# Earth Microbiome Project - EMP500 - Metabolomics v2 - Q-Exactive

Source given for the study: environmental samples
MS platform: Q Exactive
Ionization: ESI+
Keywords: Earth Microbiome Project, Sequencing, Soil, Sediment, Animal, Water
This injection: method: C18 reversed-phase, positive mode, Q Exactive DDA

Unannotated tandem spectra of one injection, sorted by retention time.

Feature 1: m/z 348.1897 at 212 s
348.1859  100; 304.2011  63; 330.1758  56; 81.0701  55; 109.0650  54
121.0648  45; 95.0492  38; 240.1492  35; 79.0544  34; 137.0458  32
107.0494  31; 67.0545  29; 302.1776  29; 91.0544  28; 147.0803  28
93.0701  28; 137.0594  27; 258.1595  27; 118.0863  27; 312.1675  27
57.0340  26; 105.0697  25; 119.0854  24; 95.0856  24; 97.0650  23
131.0853  21; 174.1011  21; 200.1148  21; 161.0961  20; 330.2093  20
162.1009  20; 135.0803  19; 129.0698  19; 138.0546  19; 110.0685  19
81.0336  19

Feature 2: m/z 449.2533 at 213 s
91.0543  100; 109.0647  89; 81.0701  88; 79.0543  84; 93.0699  81
131.0853  81; 97.0648  77; 119.0853  76; 133.0647  72; 135.0801  71
57.0340  70; 95.0490  65; 339.1945  65; 107.0490  64; 95.0854  64
105.0698  63; 145.1008  61; 69.0701  61; 147.0807  60; 161.0960  57
67.0545  57; 159.0804  55; 137.0459  55; 129.0699  55; 157.1007  51
431.2019  50; 143.0854  48; 149.0958  47; 117.0699  47; 81.0335  46
121.0647  46; 133.1012  44; 71.0494  43; 118.0862  43; 84.0808  41
107.0855  41

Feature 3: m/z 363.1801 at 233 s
363.1771  100; 121.0648  63; 178.0863  62; 179.0897  60; 81.0700  58
109.0648  57; 105.0699  46; 93.0699  42; 79.0544  36; 135.0804  33
107.0491  33; 69.0702  33; 91.0542  33; 131.0856  32; 95.0492  30
147.0804  29; 345.1683  28; 107.0856  27; 117.0699  27; 161.0962  27
149.0596  26; 119.0855  26; 57.0340  26; 181.0853  25; 132.0808  24
137.0455  24; 145.1013  24; 225.0945  23; 67.0546  23; 133.0649  23
123.0803  23; 95.0854  22; 83.0493  22; 173.0960  21; 145.0648  20
137.0594  20

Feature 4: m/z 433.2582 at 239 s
81.0700  100; 93.0699  97; 91.0543  93; 105.0699  88; 131.0855  86
67.0546  79; 79.0544  78; 95.0855  78; 145.1012  73; 119.0855  69
107.0855  65; 109.0647  62; 117.0698  61; 129.0698  59; 57.0340  57
133.1012  55; 159.1169  54; 143.0856  53; 107.0491  50; 341.2105  49
171.1168  48; 135.0804  47; 157.1010  46; 161.0960  46; 69.0702  45
147.0803  44; 149.0962  44; 323.2002  43; 133.0648  42; 97.0649  42
95.0492  41; 121.1012  39; 183.1168  38; 169.1010  38; 145.0648  36
147.1167  36

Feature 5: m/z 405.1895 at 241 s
405.1876  100; 137.0457  37; 81.0700  25; 107.0492  24; 387.2203  24
109.0648  22; 79.0544  22; 129.0547  21; 91.0543  20; 135.0805  19
131.0856  19; 93.0698  18; 121.0649  17; 105.0699  16; 95.0855  16
117.0699  15; 57.0340  15; 147.0805  15; 118.0862  15; 67.0546  15
343.1883  15; 95.0491  14; 387.1695  14; 133.0645  14; 119.0852  14
313.1797  14; 159.0806  14; 83.0493  13; 149.0960  13; 81.0337  13
129.0696  12; 177.0914  12; 111.0442  12; 161.0963  12; 143.0856  11
97.0649  11

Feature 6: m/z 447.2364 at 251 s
447.2404  100; 93.0699  48; 137.0458  48; 131.0854  48; 159.0803  43
135.0803  42; 81.0700  41; 91.0541  40; 109.0648  40; 105.0698  37
107.0491  35; 117.0697  35; 79.0544  35; 57.0339  35; 133.0646  34
121.0646  33; 119.0852  32; 118.0862  32; 107.0855  30; 161.0959  29
67.0546  27; 95.0491  27; 429.2298  26; 149.0961  25; 147.0804  25
133.1010  24; 129.0697  24; 137.0586  23; 355.1892  23; 81.0337  23
129.0548  23; 145.0645  22; 337.1794  22; 95.0856  21; 177.0903  21
173.0962  20

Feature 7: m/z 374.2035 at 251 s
374.2006  100; 81.0699  32; 109.0647  31; 93.0699  28; 107.0491  28
91.0542  27; 105.0699  26; 79.0543  25; 121.0647  23; 356.1904  22
135.0803  21; 161.0960  21; 67.0545  20; 162.0996  19; 133.0649  18
95.0854  18; 119.0854  18; 117.0700  16; 131.0856  16; 95.0491  16
133.1011  16; 71.0493  15; 129.0699  15; 57.0339  14; 143.0856  14
159.0808  14; 69.0702  14; 160.0838  13; 83.0492  12; 149.0598  12
145.0647  12; 113.0597  12; 147.0803  12; 157.1014  12; 338.1831  11
107.0855  11

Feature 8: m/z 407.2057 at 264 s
137.0457  100; 93.0699  98; 81.0700  97; 109.0647  94; 79.0544  85
81.0337  83; 131.0855  80; 91.0542  77; 107.0490  77; 95.0854  77
105.0698  72; 67.0545  70; 119.0854  68; 121.0647  67; 95.0491  64
333.1686  63; 305.1357  62; 137.0596  62; 117.0697  61; 135.0802  61
407.2008  61; 133.0647  60; 161.0959  59; 147.0804  59; 129.0547  58
57.0340  53; 173.0960  53; 69.0702  51; 133.1012  51; 129.0695  50
145.1008  48; 159.0801  48; 143.0853  47; 149.0961  46; 107.0854  46
157.1009  44

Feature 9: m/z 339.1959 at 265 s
339.1912  100; 321.1845  37; 81.0700  28; 105.0698  28; 131.0855  28
93.0698  26; 91.0541  25; 79.0543  23; 117.0697  22; 129.0697  22
169.1011  22; 187.1115  21; 119.0855  20; 67.0546  19; 155.0854  19
145.1010  18; 109.0647  18; 143.0856  18; 58.0656  17; 147.0803  17
95.0855  17; 95.0490  17; 167.0852  16; 183.1167  16; 107.0855  15
159.0804  14; 195.1168  14; 303.1734  14; 207.1174  14; 181.1009  14
197.0959  14; 135.0804  13; 161.0958  13; 211.1115  13; 133.0646  13
141.0697  13

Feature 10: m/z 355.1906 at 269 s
355.1881  100; 337.1772  49; 123.0440  47; 109.0648  40; 281.1761  39
81.0700  33; 91.0541  30; 105.0698  30; 161.0959  30; 147.0804  29
93.0699  29; 79.0543  28; 135.0804  28; 57.0339  27; 107.0490  26
133.1010  24; 143.0854  24; 129.0698  23; 95.0854  23; 117.0698  23
107.0855  22; 121.0647  22; 67.0546  22; 131.0854  21; 159.0802  20
309.1825  20; 119.0855  20; 149.0959  18; 263.1641  18; 155.0854  18
95.0491  18; 133.0646  18; 147.1168  18; 185.0957  17; 145.1010  17
157.1009  17

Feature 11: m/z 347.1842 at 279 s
347.1831  100; 81.0700  14; 93.0699  12; 109.0648  12; 105.0699  11
131.0855  11; 91.0542  10; 67.0545  10; 329.1742  10; 79.0544  10
119.0856  10; 147.0804  9; 121.0648  9; 161.0961  8; 117.0698  8
135.0803  8; 107.0491  8; 95.0855  8; 145.1011  7; 129.0697  7
157.1012  7; 107.0855  7; 57.0340  6; 143.0854  6; 95.0491  6
133.0647  6; 159.0805  6; 149.0961  6; 133.1012  6; 181.0856  6
171.1167  6; 173.0961  6; 69.0702  5; 83.0493  5; 97.0648  5
123.0804  5

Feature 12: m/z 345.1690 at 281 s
345.1675  100; 327.2318  47; 81.0700  38; 93.0699  30; 109.0648  30
145.1010  29; 95.0855  29; 131.0855  28; 105.0699  28; 143.0854  27
91.0542  26; 119.0855  25; 157.1012  24; 67.0546  24; 79.0544  24
259.1307  22; 147.0804  22; 117.0698  21; 129.0697  21; 161.0959  21
171.1169  20; 121.0648  20; 107.0491  20; 57.0340  19; 133.1011  19
135.0802  19; 69.0702  18; 159.0804  17; 107.0856  17; 133.0647  17
169.1012  17; 159.1169  16; 187.1116  16; 147.1167  15; 173.0962  15
95.0491  15

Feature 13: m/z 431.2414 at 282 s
431.2477  100; 369.2035  15; 91.0543  14; 93.0699  13; 81.0701  12
105.0698  11; 67.0546  11; 188.0703  11; 79.0544  11; 117.0698  9
107.0491  9; 57.0340  9; 129.0546  9; 143.0855  9; 119.0853  9
129.0696  9; 133.1012  8; 133.0646  8; 95.0856  8; 109.0649  8
135.0804  8; 121.0648  7; 131.0855  7; 95.0491  7; 107.0855  7
147.0804  7; 83.0492  7; 145.1013  7; 81.0336  7; 159.0803  6
145.0644  6; 161.0960  6; 339.1944  6; 413.1868  6; 97.0647  6
173.0959  5

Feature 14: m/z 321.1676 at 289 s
321.1645  100; 81.0700  19; 131.0855  18; 145.1011  17; 93.0699  16
105.0699  14; 153.0407  14; 91.0542  14; 95.0854  13; 229.1586  12
119.0855  12; 303.2278  12; 79.0544  12; 67.0546  11; 133.1012  11
107.0855  10; 169.1012  10; 187.1480  10; 117.0697  9; 135.0803  9
95.0490  9; 121.1011  9; 69.0702  8; 211.1480  8; 109.0648  8
159.1169  8; 275.2223  8; 289.1799  7; 183.1168  7; 143.0854  7
149.0961  7; 129.0697  6; 109.1011  6; 201.1643  6; 97.0648  6
121.0649  6

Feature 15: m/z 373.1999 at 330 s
373.1984  100; 81.0700  21; 245.1149  16; 95.0856  15; 93.0700  15
67.0546  13; 131.0856  13; 79.0545  13; 105.0699  12; 91.0543  12
117.0698  12; 69.0702  11; 109.0648  11; 119.0855  11; 147.0804  11
133.1012  10; 143.0854  10; 107.0856  10; 129.0698  9; 107.0492  9
161.0960  8; 109.1012  8; 157.1011  8; 121.0648  8; 129.0549  8
145.1014  8; 355.1890  8; 95.0491  8; 121.1012  8; 123.0806  7
159.0805  7; 83.0856  7; 169.1011  7; 57.0340  7; 83.0494  7
185.0960  7

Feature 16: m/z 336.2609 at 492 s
336.2604  100; 166.1302  16; 151.1120  15; 152.1148  13; 109.0646  10
95.0857  8; 165.1270  8; 81.0699  8; 110.1046  8; 69.0701  8
109.1013  7; 110.0675  6; 204.9367  6; 67.0547  5; 123.8699  5
70.0021  4

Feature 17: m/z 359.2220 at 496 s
359.2172  100; 301.2119  14; 95.0854  11; 67.0546  9; 117.0697  8
81.0703  8; 147.0803  7; 131.0851  7; 69.0702  7; 133.1011  7
107.0855  6; 227.2773  6; 129.0703  6; 347.4087  5; 119.0859  5
71.0858  5

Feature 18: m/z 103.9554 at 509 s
62.9294  100; 60.0812  93; 58.0655  29

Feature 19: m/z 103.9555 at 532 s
62.9294  100; 60.0812  41; 58.0656  20

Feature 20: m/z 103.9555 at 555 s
62.9294  100; 60.0812  26; 58.0655  16

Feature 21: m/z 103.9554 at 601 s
62.9294  100; 60.0812  11

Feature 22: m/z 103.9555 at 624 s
62.9295  100; 60.0812  11; 58.0655  5; 58.9231  4

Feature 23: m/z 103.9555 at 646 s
62.9294  100; 60.0811  5

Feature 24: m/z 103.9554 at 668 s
62.9294  100

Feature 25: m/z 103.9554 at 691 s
62.9295  100

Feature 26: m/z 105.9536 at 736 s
64.9276  100; 97.0076  90; 78.9971  11; 99.0033  9; 60.9870  4

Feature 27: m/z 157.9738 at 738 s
125.0025  100; 97.0076  40; 106.9919  39; 78.9971  9
